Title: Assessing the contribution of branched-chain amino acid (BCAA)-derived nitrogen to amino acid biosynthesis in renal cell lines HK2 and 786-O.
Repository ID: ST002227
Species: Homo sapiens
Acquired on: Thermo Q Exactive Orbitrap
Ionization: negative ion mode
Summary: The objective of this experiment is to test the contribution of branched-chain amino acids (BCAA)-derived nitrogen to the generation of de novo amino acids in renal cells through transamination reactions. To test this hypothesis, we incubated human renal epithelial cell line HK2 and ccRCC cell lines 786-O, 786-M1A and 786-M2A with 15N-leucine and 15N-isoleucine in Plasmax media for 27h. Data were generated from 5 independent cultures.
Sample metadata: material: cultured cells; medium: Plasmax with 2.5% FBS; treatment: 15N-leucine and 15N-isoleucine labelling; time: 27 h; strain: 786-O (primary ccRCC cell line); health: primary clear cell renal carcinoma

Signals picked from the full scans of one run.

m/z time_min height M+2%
488.011 7.08 9.2e4 -
431.902 7.08 9.2e4 -
318.009 7.08 9.1e4 -
139.984 7.08 8.9e4 -
393.155 7.08 8.0e4 -
348.875 7.08 7.8e4 -
347.035 7.08 7.3e4 -
360.010 7.08 7.3e4 -
290.059 7.08 6.6e4 -
189.095 7.08 6.0e4 -
487.863 7.08 5.4e4 -
143.107 7.10 8.2e5 -
244.058 7.10 6.5e5 -
212.928 7.10 4.8e5 -
268.900 7.10 4.6e5 -
345.010 7.10 3.0e5 -
290.905 7.10 2.2e5 -
179.055 7.10 1.9e5 -
365.887 7.10 1.3e5 -
242.103 7.10 1.3e5 -
427.908 7.10 1.0e5 -
269.900 7.10 8.9e4 -
260.128 7.10 8.5e4 -
108.937 7.10 8.0e4 -
163.024 7.10 6.1e4 -
127.014 7.10 6.0e4 -
121.029 7.13 6.3e5 -
273.100 7.13 5.6e5 -
100.985 7.13 3.7e5 -
575.110 7.13 2.8e5 -
98.024 7.13 2.2e5 -
270.897 7.13 1.9e5 -
275.097 7.13 1.9e5 -
162.838 7.13 1.2e5 -
256.058 7.13 1.2e5 -
346.006 7.13 1.1e5 -
328.167 7.13 1.1e5 -
131.084 7.13 1.0e5 -
149.045 7.13 7.2e4 -
131.071 7.13 6.3e4 -
226.108 7.13 6.2e4 -
489.860 7.13 6.1e4 -
144.066 7.13 5.7e4 -
162.040 7.15 4.3e5 -
329.152 7.15 2.5e5 31
111.016 7.15 2.2e5 -
118.951 7.15 1.1e5 -
145.050 7.15 1.1e5 -
347.007 7.15 9.2e4 -
189.076 7.15 8.8e4 -
193.013 7.15 6.6e4 -
244.118 7.15 6.5e4 -
233.102 7.15 5.4e4 -
130.957 7.17 7.3e5 -
132.954 7.17 3.3e5 -
96.978 7.17 1.6e5 -
215.092 7.17 7.6e4 -
287.087 7.17 7.5e4 -
176.825 7.17 5.6e4 -
132.030 7.17 5.4e4 -
103.999 7.19 5.5e5 -
82.954 7.19 1.6e5 -
294.178 7.19 1.1e5 -
161.045 7.19 8.9e4 -
417.178 7.19 8.8e4 -
274.104 7.19 6.9e4 -
533.050 7.19 6.5e4 -
84.951 7.19 6.1e4 -
399.129 7.19 5.3e4 -
138.019 7.21 5.5e5 -
125.899 7.21 1.6e5 -
238.024 7.21 1.4e5 -
174.839 7.21 9.6e4 -
130.087 7.21 8.0e4 -
153.868 7.21 7.6e4 -
147.029 7.21 7.6e4 -
219.162 7.21 7.0e4 -
76.959 7.21 7.0e4 -
187.097 7.21 6.0e4 -
132.862 7.21 5.3e4 -
419.176 7.21 4.9e4 -
121.029 7.23 7.4e5 -
114.056 7.23 6.9e5 -
170.832 7.23 5.1e5 -
168.835 7.23 3.1e5 -
115.040 7.23 2.5e5 -
172.842 7.23 1.1e5 -
125.097 7.23 8.2e4 -
219.183 7.23 6.5e4 -
341.171 7.23 6.1e4 -
163.039 7.23 5.7e4 -
173.828 7.25 6.1e5 -
171.138 7.25 5.5e5 -
129.092 7.25 5.0e5 -
154.036 7.25 2.1e5 -
206.102 7.25 8.3e4 -
284.267 7.25 8.3e4 -
309.033 7.25 7.9e4 -
264.159 7.25 6.8e4 -
259.075 7.25 5.0e4 -
282.251 7.25 4.7e4 -
172.829 7.27 2.5e5 -
160.097 7.27 1.5e5 -
197.807 7.27 1.4e5 -
174.828 7.27 1.1e5 -
158.982 7.27 9.4e4 -
199.804 7.27 6.7e4 -
204.087 7.27 6.6e4 -
286.998 7.27 5.0e4 -
251.147 7.27 4.7e4 -
135.970 7.30 1.6e5 -
202.048 7.30 1.0e5 -
102.056 7.32 2.2e5 -
75.008 7.32 5.7e4 -
185.006 7.32 5.1e4 -
98.024 7.34 2.4e5 -
153.071 7.34 8.1e4 -
264.946 7.34 5.2e4 -
195.810 7.36 1.1e5 -
141.016 7.36 7.6e4 -
176.843 7.36 5.7e4 -
125.900 7.38 3.7e5 -
175.825 7.38 8.0e4 -
132.923 7.38 5.8e4 -
211.001 7.38 5.0e4 -
129.092 7.40 5.1e5 -
76.970 7.40 2.2e5 -
455.079 7.40 5.5e4 -
121.029 7.42 7.2e5 -
138.019 7.42 6.3e5 -
226.976 7.42 5.3e4 -
155.071 7.45 6.4e4 -
138.019 7.47 6.5e5 -
335.048 7.47 4.9e5 -
183.015 7.47 1.3e5 -
224.979 7.47 1.2e5 -
213.078 7.47 1.1e5 -
211.785 7.47 4.9e4 -
315.057 7.47 4.8e4 -
166.012 7.49 3.0e5 -
168.018 7.49 1.4e5 -
189.002 7.49 1.2e5 -
139.026 7.49 1.0e5 -
215.781 7.49 7.6e4 -
180.839 7.49 5.0e4 -
165.005 7.51 2.1e5 -
346.878 7.51 1.1e5 -
180.925 7.51 9.5e4 -
348.875 7.51 5.2e4 -
102.056 7.53 4.2e5 -
219.184 7.53 8.3e4 -
132.923 7.53 5.9e4 -
167.027 7.53 5.9e4 -
127.040 7.53 5.5e4 -
213.783 7.55 1.1e5 -
85.029 7.57 2.6e5 -
165.040 7.59 5.3e5 -
125.900 7.59 4.1e5 -
90.971 7.59 2.9e5 -
94.993 7.59 5.9e4 -
129.092 7.62 4.6e5 -
194.081 7.62 1.0e5 -
114.056 7.64 5.0e5 -
111.020 7.64 4.2e5 -
183.081 7.64 3.5e5 -
220.048 7.64 7.0e4 -
121.944 7.64 5.6e4 -
142.050 7.66 5.2e4 -
76.970 7.68 2.3e5 -
119.947 7.68 1.3e5 -
246.897 7.68 1.0e5 -
352.861 7.68 5.8e4 -
121.029 7.70 7.3e5 -
286.890 7.74 7.3e4 -
160.014 7.74 6.7e4 -
154.087 7.77 2.1e5 -
152.035 7.79 2.2e5 -
262.995 7.79 1.4e5 -
260.997 7.79 1.3e5 -
259.058 7.79 1.3e5 -
203.053 7.79 6.8e4 -
219.184 7.81 9.4e4 -
103.059 7.81 4.8e4 -
129.092 7.83 4.9e5 -
244.066 7.83 1.2e5 -
112.017 7.83 7.9e4 -
219.164 7.85 8.4e4 -
301.071 7.85 8.1e4 -
276.020 7.85 4.9e4 -
138.019 7.87 6.2e5 -
164.038 7.87 1.1e5 -
95.980 7.89 3.2e5 -
144.975 7.89 2.7e5 -
85.029 7.89 2.1e5 -
94.993 7.89 6.9e4 -
96.977 7.91 2.4e5 -
100.040 7.91 5.5e4 -
289.069 7.91 5.4e4 -
183.081 7.96 1.5e5 -
129.092 7.98 5.0e5 -
267.024 8.00 1.1e5 -
132.923 8.06 9.7e4 -
253.092 8.06 8.2e4 -
173.092 8.08 1.3e5 -
289.006 8.08 5.6e4 -
138.019 8.10 6.3e5 -
90.971 8.10 3.7e5 -
223.797 8.10 3.1e5 -
127.897 8.10 2.8e5 -
225.795 8.10 1.9e5 -
125.900 8.13 7.7e5 -
221.800 8.13 2.5e5 -
227.793 8.13 5.1e4 -
219.164 8.17 7.9e4 -
268.923 8.17 7.0e4 -
95.980 8.19 3.6e5 -
162.959 8.19 3.0e5 -
252.883 8.19 1.6e5 -
188.939 8.19 1.4e5 -
122.967 8.19 1.2e5 -
196.902 8.19 6.3e4 -
96.977 8.21 2.7e5 -
206.046 8.23 7.3e4 -
96.969 8.25 5.4e5 -
138.019 8.27 6.3e5 -
400.867 8.27 1.2e5 -
142.050 8.27 5.3e4 -
194.939 8.27 5.1e4 -
146.965 8.29 4.7e5 -
90.971 8.29 3.7e5 -
85.029 8.29 2.3e5 -
294.903 8.29 1.8e5 -
262.907 8.29 5.9e4 -
244.905 8.29 5.4e4 -
105.936 8.32 1.7e5 -
377.982 8.32 5.3e4 -
80.917 8.34 1.6e5 -
219.186 8.34 9.5e4 -
265.147 8.34 6.9e4 -
192.911 8.34 6.7e4 -
312.010 8.34 6.0e4 -
228.931 8.38 4.6e5 -
90.971 8.38 3.9e5 -
95.980 8.38 3.7e5 -
196.053 8.38 1.3e5 -
275.053 8.38 1.1e5 -
142.917 8.38 1.1e5 -
332.858 8.38 9.6e4 -
140.978 8.38 7.7e4 -
131.046 8.38 5.0e4 -
254.881 8.40 1.6e5 -
330.860 8.40 7.6e4 -
170.996 8.43 4.3e5 -
250.036 8.43 4.8e4 -
127.897 8.45 2.7e5 -
334.895 8.45 1.8e5 -
328.878 8.45 5.2e4 -
101.980 8.45 4.7e4 -
116.928 8.47 7.3e5 -
138.019 8.47 6.3e5 -
76.970 8.47 2.8e5 -
234.921 8.47 1.2e5 -
155.946 8.47 9.6e4 -
350.859 8.47 6.1e4 -
222.914 8.49 7.9e4 -
311.168 8.49 4.9e4 -
178.815 8.54 2.7e5 -
105.936 8.54 2.5e5 -
176.817 8.54 1.7e5 -
180.812 8.54 1.3e5 -
140.919 8.54 1.1e5 -
168.049 8.54 9.1e4 -
312.913 8.54 8.3e4 -
215.032 8.56 6.9e5 36
90.971 8.56 4.2e5 -
78.919 8.56 1.4e5 -
302.072 8.56 7.7e4 -
211.001 8.58 7.5e4 -
80.916 8.60 1.8e5 -
292.891 8.60 1.0e5 -
206.949 8.60 9.2e4 -
96.969 8.62 4.6e5 -
310.901 8.62 1.7e5 -
184.967 8.62 1.6e5 -
107.934 8.62 1.5e5 -
391.907 8.62 4.8e4 -
179.055 8.65 2.4e5 -
117.928 8.65 9.2e4 -
174.961 8.65 7.8e4 -
273.882 8.67 7.3e4 -
333.049 8.69 1.4e5 -
202.033 8.69 1.2e5 -
351.960 8.69 1.0e5 -
96.969 8.71 4.8e5 -
260.979 8.71 2.1e5 -
103.999 8.73 4.6e5 -
258.981 8.73 2.1e5 -
158.043 8.73 2.0e5 -
285.989 8.73 1.3e5 -
358.134 8.73 6.2e4 -
118.045 8.73 6.1e4 -
118.063 8.73 5.1e4 -
391.953 8.73 5.1e4 -
203.028 8.75 4.8e5 -
351.982 8.75 1.0e5 -
245.996 8.75 1.0e5 -
370.992 8.75 6.8e4 -
119.054 8.77 5.8e5 -
294.012 8.77 1.3e5 -
94.993 8.77 8.3e4 -
139.022 8.77 5.9e4 -
253.144 8.77 5.1e4 -
300.129 8.77 4.7e4 -
327.021 8.80 5.5e4 -
79.955 8.80 4.9e4 -
369.992 8.82 3.5e5 -
293.015 8.82 1.8e5 -
328.124 8.82 6.5e4 -
392.993 8.82 6.4e4 -
119.048 8.82 5.8e4 -
287.029 8.82 5.4e4 -
146.045 8.82 4.7e4 -
90.971 8.84 4.7e5 -
105.936 8.84 3.6e5 -
290.087 8.84 1.1e5 -
335.935 8.84 6.1e4 -
375.927 8.84 5.5e4 -
305.175 8.84 4.7e4 -
308.098 8.86 3.4e5 -
416.959 8.86 7.7e4 -
482.931 8.86 5.5e4 -
434.025 8.86 4.8e4 -
185.081 8.88 9.5e4 -
210.980 8.88 5.9e4 -
241.144 8.88 4.8e4 -
129.092 8.90 5.0e5 -
126.011 8.90 4.9e5 -
212.834 8.90 4.4e5 -
272.999 8.90 3.6e5 -
123.991 8.90 3.3e5 -
310.996 8.90 2.4e5 -
124.020 8.90 1.7e5 -
457.992 8.90 1.4e5 -
163.061 8.90 1.3e5 -
564.996 8.92 1.9e5 -
123.969 8.92 1.2e5 -
94.993 8.92 8.9e4 -
229.971 8.92 8.6e4 -
123.988 8.92 7.4e4 -
211.133 8.92 7.2e4 -
433.111 8.92 6.0e4 -
103.999 8.94 4.6e5 -
124.017 8.94 1.2e5 -
223.027 8.94 1.0e5 -
286.977 8.94 5.9e4 -
123.894 8.94 5.2e4 -
207.989 8.97 2.9e5 -
79.956 8.97 1.8e5 -
334.080 8.97 1.5e5 -
690.010 8.97 1.2e5 -
624.064 8.97 9.9e4 -
435.915 8.97 8.3e4 -
544.016 8.97 5.6e4 -
418.190 8.97 5.2e4 -
163.999 8.99 8.1e5 -
125.006 8.99 7.5e5 -
298.971 8.99 4.2e5 -
418.000 8.99 3.2e5 -
79.957 8.99 3.0e5 -
401.945 8.99 1.7e5 -
668.028 8.99 1.4e5 -
247.981 8.99 9.8e4 -
121.991 8.99 7.2e4 -
166.040 8.99 5.6e4 -
219.208 8.99 5.5e4 -
105.936 9.01 4.5e5 -
521.032 9.01 2.8e5 -
357.938 9.01 2.2e5 11
499.050 9.01 1.9e5 -
216.830 9.01 1.9e5 -
106.980 9.01 1.1e5 -
102.064 9.01 1.1e5 -
142.050 9.01 7.2e4 -
168.948 9.01 4.7e4 -
124.011 9.03 4.7e5 -
134.061 9.03 1.9e5 -
124.044 9.03 1.2e5 -
249.170 9.03 1.1e5 -
167.997 9.03 6.8e4 -
345.096 9.03 4.7e4 -
124.003 9.05 6.4e5 -
124.013 9.05 3.2e5 -
114.936 9.05 2.3e5 -
543.014 9.05 2.3e5 -
123.999 9.05 2.1e5 -
646.046 9.05 1.3e5 -
197.975 9.05 1.2e5 -
127.006 9.05 1.0e5 -
396.018 9.05 7.2e4 -
382.047 9.05 6.2e4 -
